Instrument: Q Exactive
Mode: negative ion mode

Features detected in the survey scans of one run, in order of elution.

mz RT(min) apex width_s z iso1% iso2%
507.044 10.93 4.1e4 8 - - -
321.047 10.96 3.4e5 12 1 14 -
318.048 10.96 1.9e5 11 - - -
381.069 10.96 1.0e5 12 - - -
424.042 10.98 1.8e5 5 - - -
406.032 10.98 1.6e5 14 - - -
625.936 10.98 8.7e4 10 1 17 46
404.029 10.98 7.9e4 9 - - -
426.983 10.98 1.2e5 6 1 22 -
389.018 10.98 7.3e4 8 - - -
382.994 10.98 6.2e4 7 - - -
390.956 10.98 4.6e4 5 - - -
424.054 11.00 1.2e5 15 - - -
537.054 11.00 1.1e5 9 - - -
310.989 11.01 1.0e5 9 - - -
83.026 11.01 4.5e4 20 - - -
530.954 11.03 4.1e5 16 - - -
289.033 11.03 2.3e5 12 - - -
516.975 11.03 2.0e5 12 2 45 -
572.961 11.03 6.2e4 9 1 56 -
121.041 11.03 5.7e4 47 - - -
565.933 11.03 5.4e4 9 - - -
220.179 11.03 4.9e4 4 - - -
546.970 11.03 4.9e4 9 - - -
146.994 11.03 4.6e4 8 - - -
203.068 11.03 4.5e4 6 - - -
549.939 11.03 4.2e4 9 - - -
517.971 11.05 2.4e5 9 - - -
587.981 11.05 1.7e5 12 1 46 -
505.951 11.05 8.7e4 13 - - -
547.963 11.06 1.2e5 13 1 41 -
281.464 11.06 8.2e4 6 - - -
506.020 11.06 7.3e4 13 - - -
423.078 11.06 7.2e4 7 - - -
308.051 11.06 6.6e4 12 - - -
539.070 11.06 6.1e4 12 - - -
561.911 11.06 5.7e4 18 - - -
453.071 11.06 5.0e4 18 - - -
346.057 11.06 4.8e4 3 - - -
505.688 11.06 4.2e4 12 - - -
505.958 11.08 5.2e4 9 - - -
392.904 11.08 2.7e5 12 1 12 -
265.471 11.08 2.3e5 6 - - -
158.925 11.08 2.1e5 10 - - -
90.972 11.08 1.5e5 10 - - -
506.028 11.08 1.4e5 15 - - -
217.036 11.08 1.3e5 12 - - -
423.261 11.08 1.1e5 4 - - -
570.966 11.08 8.1e4 10 - - -
497.056 11.08 7.7e4 12 - - -
603.967 11.08 7.4e4 6 - - -
293.486 11.08 6.7e4 6 - - -
563.937 11.08 6.1e4 12 - - -
325.042 11.08 4.3e4 6 - - -
560.907 11.10 8.1e4 10 - - -
535.038 11.10 5.4e4 9 - - -
368.484 11.11 2.7e5 6 - - -
545.969 11.11 2.0e5 17 - - -
278.953 11.11 1.0e5 6 - - -
421.796 11.11 1.0e5 13 - - -
421.990 11.11 7.9e4 4 - - -
366.999 11.11 7.3e4 4 - - -
518.472 11.11 7.2e4 12 - - -
438.009 11.11 7.1e4 7 - - -
440.059 11.11 5.7e4 4 - - -
558.914 11.13 1.0e5 10 - - -
307.048 11.13 5.8e5 19 - - -
71.014 11.13 3.5e5 7 - - -
531.950 11.13 2.7e5 12 - - -
427.025 11.13 1.9e5 4 - - -
244.962 11.13 1.9e5 9 - - -
261.026 11.13 1.3e5 4 - - -
518.969 11.13 9.5e4 12 - - -
233.155 11.13 9.0e4 4 - - -
260.860 11.13 7.1e4 12 - - -
367.487 11.15 3.7e5 11 2 42 -
424.015 11.15 1.9e5 6 - - -
368.986 11.15 6.1e4 9 - - -
439.986 11.16 4.7e5 12 1 10 -
72.993 11.16 3.7e5 9 - - -
134.047 11.16 3.3e5 18 - - -
154.999 11.16 2.8e5 119 - - -
74.001 11.16 2.2e5 16 - - -
589.975 11.16 1.7e5 10 - - -
289.116 11.16 1.6e5 11 - - -
86.001 11.16 1.4e5 12 - - -
199.171 11.16 1.2e5 7 - - -
536.959 11.16 1.2e5 12 - - -
429.020 11.16 9.4e4 15 - - -
423.996 11.16 8.1e4 19 - - -
497.139 11.16 7.4e4 12 - - -
351.023 11.16 5.9e4 7 - - -
306.052 11.17 1.7e5 18 - - -
437.006 11.17 1.6e5 16 - - -
290.008 11.17 1.5e5 13 - - -
424.003 11.17 8.9e4 15 - - -
88.004 11.18 3.7e5 105 - - -
105.758 11.18 2.9e5 27 - - -
228.985 11.18 1.9e5 11 - - -
713.506 11.18 1.4e5 18 - - -
